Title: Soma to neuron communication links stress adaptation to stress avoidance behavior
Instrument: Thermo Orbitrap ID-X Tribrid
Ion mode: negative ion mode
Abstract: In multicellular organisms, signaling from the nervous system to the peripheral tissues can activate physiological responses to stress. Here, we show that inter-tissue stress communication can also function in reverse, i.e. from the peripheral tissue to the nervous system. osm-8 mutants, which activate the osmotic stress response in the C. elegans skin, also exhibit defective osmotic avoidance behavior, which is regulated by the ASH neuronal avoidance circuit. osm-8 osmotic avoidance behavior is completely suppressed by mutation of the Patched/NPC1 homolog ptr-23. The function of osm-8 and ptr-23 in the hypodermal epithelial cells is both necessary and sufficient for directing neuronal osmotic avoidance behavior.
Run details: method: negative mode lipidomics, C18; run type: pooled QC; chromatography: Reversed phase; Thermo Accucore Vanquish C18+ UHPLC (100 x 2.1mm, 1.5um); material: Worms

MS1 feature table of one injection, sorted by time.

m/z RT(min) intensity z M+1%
834.5499 5.17 9.7e4 1 48
697.3597 5.20 1.3e5 1 51
389.2671 5.22 1.4e5 - -
918.5490 5.22 9.6e4 1 69
942.5703 5.22 6.9e4 1 67
325.2748 5.25 1.3e5 - -
519.2449 5.25 9.0e4 - -
510.3798 5.25 8.9e4 - -
501.2342 5.25 8.8e4 - -
902.5538 5.25 6.6e4 - -
527.4315 5.25 5.9e4 - -
551.4679 5.25 5.4e4 - -
842.5175 5.25 4.8e4 - -
361.2958 5.25 4.6e4 - -
796.5124 5.25 4.4e4 - -
744.4818 5.27 7.8e4 - -
269.2388 5.27 6.9e4 - -
559.4579 5.27 6.2e4 - -
367.0888 5.27 5.3e4 - -
559.3123 5.30 5.3e4 - -
786.4921 5.30 5.1e4 - -
922.5801 5.30 4.9e4 - -
643.1559 5.30 4.9e4 - -
627.5568 5.32 3.2e5 - -
433.2546 5.32 8.5e4 - -
299.0061 5.32 5.3e4 - -
297.0972 5.32 4.4e4 - -
297.2798 5.35 2.2e5 1 21
395.2741 5.35 7.7e4 - -
776.5072 5.35 6.6e4 - -
771.5012 5.35 5.7e4 - -
393.2775 5.38 2.9e5 - -
613.5411 5.38 1.7e5 - -
641.5725 5.38 1.7e5 - -
403.3062 5.38 1.6e5 - -
479.3376 5.38 1.4e5 - -
895.5523 5.38 5.1e4 - -
559.2759 5.40 5.1e4 - -
443.3375 5.43 4.9e4 - -
760.5135 5.48 7.2e4 - -
978.5669 5.48 5.4e4 - -
491.2131 5.48 4.3e4 - -
856.5125 5.50 3.4e5 1 49
351.2515 5.50 1.9e5 - -
878.5542 5.50 1.2e5 1 65
880.5698 5.50 1.1e5 1 54
413.3271 5.53 4.0e5 1 32
425.3059 5.53 1.6e5 - -
770.4966 5.53 1.1e5 1 41
333.2799 5.53 7.2e4 - -
559.4579 5.55 2.1e5 1 32
305.0231 5.55 4.7e4 - -
860.5649 5.58 3.3e5 1 46
377.2671 5.58 1.3e5 - -
844.5700 5.60 6.6e4 1 38
499.2548 5.60 4.6e4 - -
912.5589 5.60 4.3e4 - -
792.5444 5.63 5.5e4 - -
772.5123 5.63 4.4e4 - -
509.1702 5.65 2.1e5 - -
577.2330 5.65 1.8e5 1 46
894.5491 5.65 1.4e5 1 69
313.0784 5.65 1.3e5 - -
856.5339 5.65 1.2e5 1 44
569.1915 5.65 1.2e5 - -
885.5682 5.65 5.0e4 - -
297.0470 5.65 4.7e4 - -
369.3008 5.68 1.8e5 - -
768.4812 5.68 1.3e5 - -
395.3529 5.71 1.7e5 - -
531.2447 5.71 4.4e4 - -
832.5128 5.73 3.3e5 1 53
794.4970 5.73 2.1e5 1 43
842.5543 5.73 6.4e4 - -
497.3481 5.73 4.4e4 - -
522.3564 5.76 3.6e5 1 27
397.3685 5.76 1.2e5 - -
866.5543 5.78 6.7e4 - -
776.4866 5.78 6.1e4 - -
494.2238 5.78 5.1e4 - -
898.5808 5.81 1.5e5 1 56
391.2520 5.81 9.7e4 - -
524.2443 5.81 7.1e4 - -
462.2428 5.81 7.1e4 - -
886.5792 5.81 6.7e4 - -
288.1170 5.81 4.7e4 - -
459.2704 5.83 3.1e5 - -
591.5358 5.83 2.9e5 - -
579.5358 5.83 1.9e5 - -
758.4971 5.83 1.2e5 1 69
475.3461 5.83 1.1e5 - -
820.5128 5.83 8.2e4 - -
311.2592 5.83 6.4e4 - -
881.5740 5.83 4.9e4 - -
439.3063 5.83 4.6e4 - -
589.3230 5.83 4.6e4 - -
591.3386 5.83 4.6e4 - -
814.5236 5.83 4.5e4 - -
483.3689 5.83 4.5e4 - -
471.3327 5.83 4.4e4 - -
452.1771 5.83 4.4e4 - -
555.3901 5.83 4.3e4 - -
459.1871 5.83 4.3e4 - -
573.3276 5.83 4.3e4 - -
884.5655 5.86 9.2e4 - -
510.1710 5.86 7.0e4 - -
810.4915 5.86 5.9e4 - -
353.1967 5.86 5.9e4 - -
510.2190 5.86 5.2e4 - -
637.1996 5.86 4.7e4 - -
570.1932 5.86 4.7e4 - -
541.4473 5.88 1.3e5 - -
882.5270 5.88 9.6e4 - -
848.5656 5.88 6.0e4 - -
789.4709 5.91 1.3e5 - -
862.5800 5.91 7.2e4 - -
874.5805 5.96 3.0e5 1 59
283.2744 5.96 1.3e5 - -
920.5651 5.96 4.8e4 - -
748.5187 5.98 2.4e5 1 46
952.5311 5.98 9.9e4 - -
288.9981 5.98 6.5e4 - -
858.5843 5.98 5.9e4 - -
339.2538 5.98 4.3e4 - -
403.2699 6.01 6.0e4 - -
589.2868 6.01 4.7e4 - -
760.5128 6.01 4.5e4 - -
506.2432 6.03 2.4e5 1 47
887.5013 6.03 2.3e5 1 76
443.2276 6.03 1.7e5 - -
443.2309 6.03 1.4e5 - -
565.2847 6.03 1.2e5 - -
260.1219 6.03 1.0e5 - -
481.2203 6.03 9.7e4 - -
557.2405 6.03 9.2e4 - -
513.2340 6.03 6.0e4 - -
355.2489 6.03 6.0e4 - -
489.2523 6.03 4.6e4 - -
525.2504 6.06 4.0e5 1 38
479.2238 6.06 2.9e5 - -
427.2146 6.06 2.8e5 1 21
727.5187 6.06 2.1e5 1 53
359.1524 6.06 2.0e5 - -
533.2607 6.06 1.5e5 - -
591.3018 6.06 8.0e4 - -
589.3055 6.06 7.9e4 - -
311.2956 6.06 7.7e4 - -
603.3210 6.06 6.4e4 - -
559.3487 6.06 6.3e4 - -
531.2447 6.06 6.0e4 - -
505.3018 6.06 5.6e4 - -
439.3062 6.06 4.3e4 - -
940.5309 6.09 2.5e5 1 67
782.4972 6.09 1.5e5 1 45
361.1501 6.09 1.2e5 - -
447.2407 6.09 7.2e4 - -
1022.5342 6.09 5.0e4 - -
593.2817 6.09 4.9e4 - -
861.5036 6.11 9.7e4 - -
815.4863 6.11 9.5e4 - -
483.3688 6.11 4.6e4 - -
362.1900 6.11 4.3e4 - -
465.4311 6.14 2.0e5 1 33
882.5492 6.14 1.4e5 1 75
503.2136 6.14 9.9e4 - -
346.2597 6.14 4.6e4 - -
427.2699 6.14 4.4e4 - -
856.5700 6.16 8.9e4 1 57
330.1639 6.16 4.4e4 - -
808.5126 6.19 2.5e5 1 55
746.4976 6.19 1.2e5 1 59
896.5651 6.19 1.0e5 - -
427.3427 6.21 1.9e5 - -
295.1188 6.21 6.5e4 - -
254.2205 6.21 5.5e4 - -
283.2851 6.24 1.8e5 - -
512.2444 6.24 1.7e5 1 39
535.2762 6.24 1.6e5 - -
319.1398 6.24 1.2e5 - -
509.2603 6.24 9.3e4 - -
376.1692 6.24 9.2e4 - -
272.1222 6.24 8.4e4 - -
451.2183 6.24 8.2e4 - -
505.2292 6.24 7.9e4 - -
256.1999 6.24 7.7e4 - -
403.1607 6.24 7.5e4 - -
559.2759 6.24 7.3e4 - -
305.1241 6.24 7.2e4 - -
316.1482 6.24 7.0e4 - -
876.5920 6.24 6.9e4 - -
448.2268 6.24 6.7e4 - -
555.3902 6.24 6.3e4 - -
1082.7786 6.24 6.3e4 - -
591.3386 6.24 5.6e4 - -
389.1451 6.24 4.9e4 - -
392.1561 6.24 4.8e4 - -
580.3394 6.26 3.7e5 - -
772.5128 6.26 3.3e5 1 41
431.2284 6.26 3.0e5 - -
671.5209 6.26 1.9e5 - -
275.1136 6.26 1.9e5 - -
461.2027 6.26 1.7e5 - -
379.2518 6.26 1.6e5 - -
461.1440 6.26 1.6e5 - -
459.2235 6.26 1.6e5 - -
460.2241 6.26 1.6e5 - -
385.2230 6.26 1.3e5 - -
381.2410 6.26 1.3e5 - -
325.2385 6.26 1.2e5 - -
458.1446 6.26 1.2e5 - -
271.0825 6.26 1.1e5 - -
399.1659 6.26 9.4e4 - -
790.5231 6.26 9.3e4 - -
335.1713 6.26 9.2e4 - -
454.1931 6.26 9.2e4 - -
315.1085 6.26 9.1e4 - -
346.1588 6.26 8.7e4 - -
359.1346 6.26 8.5e4 - -
404.2006 6.26 8.1e4 - -
388.2055 6.26 7.8e4 - -
427.2334 6.26 7.8e4 - -
443.3377 6.26 7.8e4 - -
301.0929 6.26 7.6e4 - -
495.4417 6.26 7.5e4 - -
273.1709 6.26 7.2e4 - -
613.5595 6.26 7.0e4 - -
523.2760 6.26 6.9e4 - -
507.2806 6.26 6.7e4 - -
332.1431 6.26 6.5e4 - -
756.5177 6.26 6.5e4 - -
605.3179 6.26 6.3e4 - -
305.2484 6.26 6.2e4 - -
453.2339 6.26 6.2e4 - -
459.1869 6.26 5.8e4 - -
778.5014 6.26 4.5e4 - -
625.5772 6.29 4.0e5 - -
389.1814 6.29 3.1e5 - -
463.3459 6.29 2.8e5 - -
283.2282 6.29 1.7e5 - -
371.2074 6.29 1.4e5 - -
421.2078 6.29 1.4e5 - -
368.2416 6.29 1.3e5 - -
261.0980 6.29 1.3e5 - -
441.2523 6.29 1.2e5 - -
395.1921 6.29 1.2e5 - -
333.1918 6.29 1.1e5 - -
465.2341 6.29 9.7e4 - -
418.2162 6.29 8.9e4 - -
481.2289 6.29 8.9e4 - -
535.3123 6.29 7.0e4 - -
436.1824 6.29 6.8e4 - -
485.2391 6.29 6.7e4 - -
447.1870 6.29 6.6e4 - -
332.1794 6.29 6.5e4 - -
862.5810 6.29 6.2e4 - -
455.3377 6.29 6.0e4 - -
527.3954 6.29 5.9e4 - -
494.2237 6.29 5.8e4 - -
353.3059 6.29 5.7e4 - -
411.2021 6.29 5.4e4 - -
765.4704 6.29 5.1e4 - -
415.1606 6.29 5.0e4 - -
910.5806 6.31 2.4e5 1 59
411.3478 6.37 3.3e5 1 34
729.4498 6.37 2.2e5 1 37
875.5841 6.37 8.6e4 - -
815.4861 6.39 1.2e5 - -
491.2131 6.39 4.4e4 - -
369.3372 6.42 2.6e5 1 25
796.5129 6.42 2.5e5 1 45
799.4547 6.44 1.3e5 1 57
916.5312 6.44 1.0e5 1 48
886.5800 6.44 4.9e4 - -
756.4608 6.47 2.3e5 1 73
754.5019 6.47 6.3e4 - -
536.3720 6.49 3.0e5 1 25
257.2396 6.49 5.1e4 - -
270.2519 6.52 4.8e4 - -
373.2592 6.52 4.7e4 - -
321.1918 6.52 4.6e4 - -
966.5465 6.54 3.5e5 1 60
411.3840 6.54 2.8e5 1 35
872.5438 6.54 2.3e5 1 64
325.3111 6.54 1.6e5 1 27
327.1812 6.54 1.4e5 - -
355.2851 6.54 1.2e5 - -
353.2694 6.54 9.6e4 - -
413.1814 6.54 8.9e4 - -
385.2957 6.54 8.1e4 - -
555.4631 6.54 7.2e4 - -
441.2128 6.54 7.0e4 - -
467.3739 6.54 6.0e4 - -
473.2026 6.54 5.8e4 - -
476.2582 6.54 5.2e4 - -
563.3074 6.54 5.2e4 - -
420.2319 6.54 5.0e4 - -
479.4468 6.54 4.9e4 - -
543.2810 6.54 4.8e4 - -
376.2056 6.54 4.8e4 - -
478.2374 6.54 4.6e4 - -
589.2865 6.54 4.5e4 - -
367.1760 6.54 4.3e4 - -
896.5648 6.57 1.2e5 1 48
325.2020 6.57 9.9e4 - -
439.3790 6.57 6.4e4 - -
267.1602 6.57 5.5e4 - -
513.3069 6.57 5.4e4 - -
559.3485 6.57 5.2e4 - -
946.5594 6.57 5.0e4 - -
323.1500 6.57 4.9e4 - -
439.3428 6.57 4.7e4 - -
429.3219 6.57 4.5e4 - -
755.4653 6.59 3.8e5 - -
587.4891 6.59 2.0e5 1 35
489.2701 6.59 1.5e5 - -
411.3114 6.59 7.8e4 - -
513.2703 6.59 4.6e4 - -
309.2799 6.62 3.2e5 - -
870.5282 6.62 2.6e5 1 61
884.4865 6.62 1.4e5 1 52
311.2955 6.62 1.3e5 - -
483.3689 6.62 6.1e4 - -
401.2906 6.62 5.4e4 - -
774.5291 6.64 9.8e4 - -
483.3324 6.64 5.5e4 - -
471.2961 6.64 5.4e4 - -
453.3583 6.64 5.3e4 - -
445.2805 6.64 5.2e4 - -
281.1030 6.64 4.7e4 - -
474.2427 6.64 4.5e4 - -
791.4860 6.67 1.0e5 - -
887.5191 6.67 8.4e4 - -
860.5004 6.67 5.3e4 - -
620.4141 6.69 1.8e5 - -
353.3059 6.72 5.2e4 - -
376.1691 6.72 4.5e4 - -
844.5700 6.75 1.2e5 1 52
337.2361 6.75 6.0e4 - -
551.2706 6.75 4.4e4 - -
845.5058 6.77 1.5e5 1 36
772.5127 6.77 1.4e5 1 46
383.3164 6.77 6.3e4 - -
258.1427 6.77 5.5e4 - -
784.5127 6.80 2.0e5 1 44
880.5702 6.80 9.2e4 1 52
577.2864 6.80 4.8e4 - -
437.2389 6.82 6.3e4 - -
794.4969 6.85 6.8e4 - -
593.2818 6.85 5.0e4 - -
810.5071 6.87 4.0e5 1 54
755.4650 6.87 2.9e5 1 46
888.5958 6.87 1.1e5 1 58
705.4495 6.87 1.1e5 - -
521.2602 6.87 7.1e4 - -
379.2829 6.87 6.4e4 - -
445.3532 6.90 2.3e5 - -
549.2550 6.90 4.7e4 - -
389.1450 6.90 4.5e4 - -
313.0784 6.92 7.8e4 - -
574.4510 6.92 7.4e4 - -
818.4984 6.92 7.2e4 - -
900.5959 6.92 6.0e4 - -
742.5020 6.92 4.9e4 - -
563.2353 6.95 3.8e5 1 34
776.5454 6.97 7.6e4 - -
587.4891 6.97 7.4e4 - -
545.2602 6.97 6.8e4 - -
760.5496 6.97 6.7e4 - -
836.4995 6.97 6.0e4 - -
531.2445 6.97 5.9e4 - -
491.2130 6.97 4.4e4 - -
775.4550 7.00 1.2e5 1 50
330.1638 7.00 6.7e4 - -
1024.5498 7.00 5.9e4 1 66
603.3021 7.00 4.8e4 - -
513.2702 7.00 4.7e4 - -
339.3266 7.02 1.3e5 - -
645.2952 7.02 1.2e5 1 42
583.1892 7.02 1.0e5 - -
515.2495 7.02 7.2e4 - -
860.5985 7.02 6.0e4 - -
563.2708 7.02 6.0e4 - -
519.3173 7.02 5.8e4 - -
864.5212 7.02 5.7e4 - -
416.2369 7.02 5.0e4 - -
563.3072 7.02 4.3e4 - -
557.3328 7.02 4.3e4 - -
846.5284 7.05 1.3e5 1 51
817.5015 7.05 6.9e4 - -
441.2854 7.05 6.6e4 - -
349.1865 7.05 5.5e4 - -
321.1918 7.05 5.1e4 - -
439.3427 7.05 4.9e4 - -
425.2906 7.05 4.8e4 - -
942.5464 7.08 3.7e5 1 61
760.5130 7.08 1.6e5 1 40
796.5128 7.08 1.4e5 1 49
463.2547 7.08 7.6e4 - -
421.2440 7.08 6.8e4 - -
507.2809 7.08 5.0e4 - -
